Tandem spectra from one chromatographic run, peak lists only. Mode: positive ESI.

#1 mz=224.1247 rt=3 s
# m/e	Rel. Int.
51.0220	310
53.0355	49
55.9334	100
60.0797	87
65.0376	311
66.0451	62
77.0373	1000
78.0460	45
81.0122	51
91.0516	514

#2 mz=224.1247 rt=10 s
# m/e	Rel. Int.
51.0222	302
52.0303	116
65.0379	557
67.9344	22
74.0155	167
77.0376	602
78.0399	216
90.0444	320
91.0526	1000
92.0552	60

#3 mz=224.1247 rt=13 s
# m/e	Rel. Int.
51.0230	356
53.0362	241
58.0612	27
63.0194	50
65.0364	314
77.0367	1000
78.0450	178
79.0411	97
91.0527	604
152.0611	34

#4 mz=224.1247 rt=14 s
# m/e	Rel. Int.
51.0218	836
52.9478	278
58.0633	77
63.0188	296
65.0365	242
77.0374	1000
78.0475	160
91.0532	495
92.0556	150
116.9423	68

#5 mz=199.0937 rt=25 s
# m/e	Rel. Int.
51.9404	135
56.9649	343
58.0646	400
72.9366	285
95.9074	168
139.8988	140
141.8974	26
155.8982	1000
157.9068	104

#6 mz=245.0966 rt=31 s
# m/e	Rel. Int.
66.9836	241
70.0626	1000
70.9569	201
72.9365	494
77.0358	336
84.0021	241
98.0617	220
115.0527	469
116.0490	297
134.0592	282

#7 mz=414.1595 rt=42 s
# m/e	Rel. Int.
57.0327	95
108.0556	111
118.0475	59
119.0357	149
121.0595	65
135.0661	339
136.0685	60
162.0781	1000
163.0780	75
163.0940	54

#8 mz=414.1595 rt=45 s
# m/e	Rel. Int.
55.0173	46
57.0326	109
94.0389	151
118.0363	65
119.0352	88
121.0475	65
135.0645	421
145.0513	100
162.0759	1000
163.0765	136

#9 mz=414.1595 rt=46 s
# m/e	Rel. Int.
57.0325	156
69.0327	39
81.0409	39
94.0386	108
121.0486	142
135.0645	467
136.0671	62
162.0757	1000
163.0769	82
164.0843	36

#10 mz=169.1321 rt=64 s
# m/e	Rel. Int.
50.0103	243
51.0177	700
53.0326	188
54.0295	717
57.0124	138
62.0076	187
63.0158	1000
66.0147	243
115.0251	199
115.0395	280

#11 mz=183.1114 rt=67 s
# m/e	Rel. Int.
51.0236	434
63.0206	402
75.0244	359
77.0380	341
89.0376	1000
101.0365	286
113.0393	363
114.0285	277
115.0518	372
140.0567	365

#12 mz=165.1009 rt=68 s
# m/e	Rel. Int.
50.0086	203
51.0170	70
53.0358	44
55.0145	150
64.0134	246
80.0402	1000
92.0395	146

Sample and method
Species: Antarctic bacteria
Mass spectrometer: Agilent QTOF
Medium: CGA
Dataset: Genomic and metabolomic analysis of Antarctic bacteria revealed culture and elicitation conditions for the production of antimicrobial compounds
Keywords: Metabolome, Antarctic, Bacteria
